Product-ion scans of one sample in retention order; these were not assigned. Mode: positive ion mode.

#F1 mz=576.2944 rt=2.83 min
low, 0-10% at m/z 86.094; 87.098; 120.078; 136.073; 159.077; 159.094; 169.098; 187.106; 188.077; 201.123; 215.121; 228.111; 243.132; 282.183; 283.181; 300.195; 347.165; 419.263; 447.259; 448.222; 483.253; 567.790; 569.302; 573.328; 573.804; 574.305; 574.704.
high, 40-100% at m/z 576.296.

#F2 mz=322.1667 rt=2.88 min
mid, 10-40% at m/z 86.092; 95.081; 110.070; 120.077; 123.118; 130.062; 147.112; 165.129; 169.098; 183.085; 203.141; 205.099; 206.051; 225.117; 239.173; 250.160; 258.145; 280.126; 285.112; 285.150; 295.189; 305.136; 315.097.
high, 40-100% at m/z 136.072; 182.080; 229.089; 320.155; 322.168.

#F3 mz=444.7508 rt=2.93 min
low, 0-10% at m/z 129.101; 160.090; 186.127; 229.157; 329.173; 409.232; 428.217.
mid, 10-40% at m/z 86.093; 110.070; 120.078; 130.061; 147.110; 170.061; 187.106; 197.131; 204.132; 217.133; 242.150; 245.128; 258.128; 374.212; 390.214; 435.748.
high, 40-100% at m/z 115.085; 143.080; 159.091; 373.713; 444.752.

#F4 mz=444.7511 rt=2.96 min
low, 0-10% at m/z 185.162.
mid, 10-40% at m/z 86.091; 115.084; 116.068; 120.078; 129.101; 132.080; 142.066; 143.114; 160.101; 204.131; 213.120; 216.140; 235.117; 242.149; 244.129; 258.121; 314.207; 329.178; 329.226; 374.220; 390.215; 409.228; 443.206.
high, 40-100% at m/z 143.079; 159.091; 373.715; 444.753.

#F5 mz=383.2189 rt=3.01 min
mid, 10-40% at m/z 86.094; 104.049; 110.070; 116.067; 120.076; 129.066; 129.102; 136.078; 147.110; 170.059; 185.081; 189.085; 213.120; 221.126; 260.104; 263.096; 284.686; 289.162; 301.150; 303.164; 321.206; 359.117; 363.153; 365.168; 375.206; 381.188; 381.232.
high, 40-100% at m/z 383.217.

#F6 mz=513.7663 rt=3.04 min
low, 0-10% at m/z 86.094; 147.112; 216.097; 229.149; 233.161; 251.118; 279.113; 296.142; 510.777; 511.262; 511.290.
mid, 10-40% at m/z 121.082; 218.149; 267.149; 295.143; 505.259.
high, 40-100% at m/z 120.079; 513.766.

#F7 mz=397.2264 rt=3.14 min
low, 0-10% at m/z 84.079; 132.098; 136.073; 143.118; 171.114; 174.130; 175.131; 186.123; 209.092; 243.160; 254.209; 339.203; 354.221; 363.204; 373.184; 390.686; 391.191; 395.155; 395.194.
mid, 10-40% at m/z 90.053; 201.122; 244.132; 338.707.
high, 40-100% at m/z 86.094; 120.079; 129.101; 173.129; 397.228.

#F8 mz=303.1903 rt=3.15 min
low, 0-10% at m/z 83.082; 86.092; 99.032; 109.102; 114.050; 123.126; 125.040; 129.069; 131.078; 145.101; 155.103; 194.107; 199.037; 210.088; 213.113; 227.111; 229.105; 242.055; 256.109; 256.144; 261.151; 283.141; 286.164; 288.148.
mid, 10-40% at m/z 85.037; 125.095; 196.134.
high, 40-100% at m/z 303.192.

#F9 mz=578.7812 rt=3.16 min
mid, 10-40% at m/z 86.093; 110.068; 116.066; 175.089; 175.112; 185.067; 214.125; 223.153; 229.156; 255.098; 283.146; 311.138; 314.142; 331.164; 356.166; 385.208; 516.237; 543.318; 547.767; 569.765; 576.260; 576.309.
high, 40-100% at m/z 120.079; 136.075; 201.120; 217.117; 570.277; 578.777.

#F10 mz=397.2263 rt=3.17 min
low, 0-10% at m/z 202.126; 209.092; 226.117; 261.165; 315.168; 344.701; 353.196; 353.713; 354.212; 363.200; 373.186; 378.883; 384.890; 390.884; 395.169.
mid, 10-40% at m/z 84.078; 90.052; 120.079; 129.101; 244.126; 339.203; 388.224; 391.199.
high, 40-100% at m/z 86.094; 173.126; 201.123; 338.706; 397.227.

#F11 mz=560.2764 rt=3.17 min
low, 0-10% at m/z 120.062; 160.090; 551.767.
mid, 10-40% at m/z 86.094; 120.080; 136.073; 147.113; 159.090; 173.126; 187.111; 200.133; 215.140; 229.092; 229.119; 240.137; 245.100; 279.132; 315.162; 333.190; 340.145; 344.147; 401.165; 420.217; 447.253; 514.263; 558.252.
high, 40-100% at m/z 201.122; 560.282.

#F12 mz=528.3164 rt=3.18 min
low, 0-10% at m/z 110.069; 120.076; 129.100; 130.084; 132.100; 147.109; 166.063; 173.129; 195.086; 229.150; 230.105; 237.123; 251.149; 324.145; 342.154; 358.687; 371.194; 415.226; 455.735; 525.280; 526.254; 526.358.
mid, 10-40% at m/z 86.094; 199.181; 215.138; 227.173; 262.136.
high, 40-100% at m/z 528.318.

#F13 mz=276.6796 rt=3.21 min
low, 0-10% at m/z 105.068; 132.107; 143.087; 159.084; 161.070; 178.136; 182.898; 187.067; 205.083; 209.102; 211.984; 219.062; 235.163; 239.186; 243.110; 248.121; 257.145; 269.158; 275.130.
mid, 10-40% at m/z 87.101; 110.066; 111.071; 135.118; 150.066; 193.096; 217.097; 223.156.
high, 40-100% at m/z 86.094.

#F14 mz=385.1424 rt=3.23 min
low, 0-10% at m/z 110.070; 112.113; 129.098; 166.085; 167.117; 199.183; 213.166; 223.108; 269.083; 279.143; 291.156; 336.166; 349.203; 383.136; 383.195.
mid, 10-40% at m/z 86.091; 98.058; 120.078; 124.075; 126.053; 138.092; 181.108; 245.128; 273.121; 304.172.
high, 40-100% at m/z 116.068; 180.100; 303.168.

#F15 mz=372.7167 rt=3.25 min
mid, 10-40% at m/z 84.042; 116.067; 120.079; 131.079; 132.099; 141.063; 141.101; 157.132; 158.089; 159.033; 169.099; 177.127; 186.083; 191.106; 197.102; 202.117; 216.102; 231.176; 275.202; 293.181; 299.171; 315.192; 325.684; 339.150; 354.134; 357.241.
high, 40-100% at m/z 86.093; 118.085.

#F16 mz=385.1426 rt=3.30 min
low, 0-10% at m/z 126.052; 181.101; 245.130; 273.121; 383.209.
mid, 10-40% at m/z 116.069; 120.078; 124.073; 304.171.
high, 40-100% at m/z 180.101; 303.170.

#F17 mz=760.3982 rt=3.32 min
low, 0-10% at m/z 136.075; 159.091; 180.098; 183.147; 242.144; 259.138; 284.160; 287.132; 300.169; 325.157; 368.191; 399.185; 401.218; 515.267; 680.308; 757.394.
mid, 10-40% at m/z 169.096; 226.119; 245.094; 262.114; 329.178; 386.199; 400.220; 471.290; 499.283; 500.286; 758.872.
high, 40-100% at m/z 760.399.

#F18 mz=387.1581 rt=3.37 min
low, 0-10% at m/z 121.083; 126.089; 306.187; 354.660; 385.216.
mid, 10-40% at m/z 120.079; 181.104; 305.185; 385.176.
high, 40-100% at m/z 180.101.

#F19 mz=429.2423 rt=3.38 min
low, 0-10% at m/z 84.075; 87.051; 129.103; 137.076; 215.039; 218.091; 221.102; 233.166; 245.182; 252.098; 261.155; 263.136; 266.093; 287.133; 347.185; 427.167; 427.229; 427.287.
mid, 10-40% at m/z 86.094; 116.068; 120.078; 147.111; 201.122; 207.110; 260.197; 429.246.
high, 40-100% at m/z 136.074; 173.127.

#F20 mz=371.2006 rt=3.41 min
low, 0-10% at m/z 89.054; 131.066; 155.076; 177.111; 186.129; 313.180.
mid, 10-40% at m/z 87.099; 130.062; 159.089; 185.128; 188.114; 199.140; 215.136; 231.169; 242.116; 243.145; 256.146; 257.143; 274.144; 279.140; 284.138; 330.263; 353.213; 362.226; 369.229.
high, 40-100% at m/z 86.094; 157.135; 187.108.

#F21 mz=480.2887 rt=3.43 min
low, 0-10% at m/z 356.193; 444.273.
mid, 10-40% at m/z 120.079; 129.098; 136.072; 183.107; 186.171; 199.180; 200.138; 214.162; 217.120; 227.178; 228.138; 287.149; 327.202; 373.228; 374.214; 375.210; 430.749; 440.284; 471.775; 477.302; 478.243; 478.282.
high, 40-100% at m/z 86.093; 185.163; 213.159; 480.289.

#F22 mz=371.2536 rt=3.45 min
low, 0-10% at m/z 115.072; 121.103; 123.077; 130.063; 132.098; 133.099; 134.103; 149.133; 155.111; 163.109; 178.130; 185.123; 187.109; 194.150; 199.137; 201.131; 255.166; 290.189; 369.191.
mid, 10-40% at m/z 86.092; 120.080; 157.132; 177.128; 180.137; 198.145; 212.167; 369.236.
high, 40-100% at m/z 371.256.

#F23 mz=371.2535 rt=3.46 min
low, 0-10% at m/z 84.045; 86.092; 99.076; 117.035; 121.100; 143.976; 157.131; 162.090; 165.058; 169.841; 173.125; 194.154; 207.112; 212.161; 215.140; 219.141; 231.167; 237.162; 293.206; 303.109; 353.156; 369.228.
mid, 10-40% at m/z 177.124; 180.137; 185.128; 198.149; 369.162.
high, 40-100% at m/z 371.255.

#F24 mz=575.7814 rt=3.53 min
mid, 10-40% at m/z 110.068; 116.071; 118.081; 127.085; 129.099; 136.074; 173.127; 191.119; 197.128; 201.126; 201.134; 218.136; 265.158; 329.153; 343.170; 356.153; 379.130; 385.220; 517.729; 566.775; 567.279; 572.604; 573.269; 573.301; 573.366; 573.781; 575.782.
high, 40-100% at m/z 120.079.

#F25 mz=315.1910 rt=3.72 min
low, 0-10% at m/z 84.078; 86.095; 131.051; 171.106; 175.141; 185.123; 194.068; 197.136; 199.108; 204.097; 209.130; 214.084; 218.121; 241.089; 261.161; 280.083; 285.068; 285.253; 292.113; 296.163; 298.180; 313.106; 313.182; 313.300.
mid, 10-40% at m/z 85.035; 251.138; 297.183.
high, 40-100% at m/z 315.190.

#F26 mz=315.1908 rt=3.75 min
low, 0-10% at m/z 86.039; 97.100; 107.084; 122.104; 139.109; 143.119; 145.097; 153.128; 161.075; 178.081; 183.105; 185.116; 186.119; 208.135; 209.121; 213.153; 231.155; 238.176; 249.071; 251.139; 252.875; 269.173; 280.154; 285.282; 297.183; 313.313.
mid, 10-40% at m/z 85.037.
high, 40-100% at m/z 315.191.

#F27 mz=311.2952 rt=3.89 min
mid, 10-40% at m/z 83.045; 109.062; 109.100; 119.084; 121.101; 129.086; 135.117; 136.075; 139.077; 143.042; 147.116; 149.096; 163.146; 165.118; 207.140; 235.172; 263.196; 264.230; 265.165; 268.823; 274.202; 292.201; 293.164; 295.226; 309.204.
high, 40-100% at m/z 149.131; 277.218; 311.297.

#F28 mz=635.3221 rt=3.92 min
mid, 10-40% at m/z 120.079; 148.058; 195.087; 197.130; 201.108; 212.112; 213.156; 240.094; 256.149; 261.135; 332.171; 367.170; 385.229; 423.197; 425.704; 482.180; 632.323; 632.632; 633.296.
high, 40-100% at m/z 86.093; 136.074; 159.093; 186.128; 199.179; 227.175; 326.244; 631.954; 635.327.

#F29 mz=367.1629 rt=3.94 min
low, 0-10% at m/z 116.068; 119.083; 124.084; 156.040; 177.097; 183.119; 191.014; 214.075; 215.107; 221.149; 223.145; 223.951; 233.131; 247.128; 249.168; 251.180; 265.184; 267.928; 293.218; 306.120; 331.184; 333.138; 349.188; 357.227.
mid, 10-40% at m/z 365.151; 365.197.
high, 40-100% at m/z 270.109; 367.165.

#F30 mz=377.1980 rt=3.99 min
low, 0-10% at m/z 97.100; 111.044; 119.082; 125.095; 191.105; 195.097; 211.152; 242.132; 259.209; 331.153; 339.180; 358.177.
mid, 10-40% at m/z 99.080; 151.112; 161.131; 171.098; 179.138; 189.114; 209.119; 227.122; 296.236; 375.136; 375.164; 375.210; 375.257; 377.202.
high, 40-100% at m/z 277.216; 295.226.

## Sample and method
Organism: Mus musculus
Acquired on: maXis
Antibiotics: none
Genotype: Iga knockout
Time: 11 months
Treatment: high-fat diet
Material: feces
Strain: C57Bl/6
Method: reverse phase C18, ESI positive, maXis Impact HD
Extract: ethanol-water (9:1)
Health: NASH, HCC, no IgA
Project: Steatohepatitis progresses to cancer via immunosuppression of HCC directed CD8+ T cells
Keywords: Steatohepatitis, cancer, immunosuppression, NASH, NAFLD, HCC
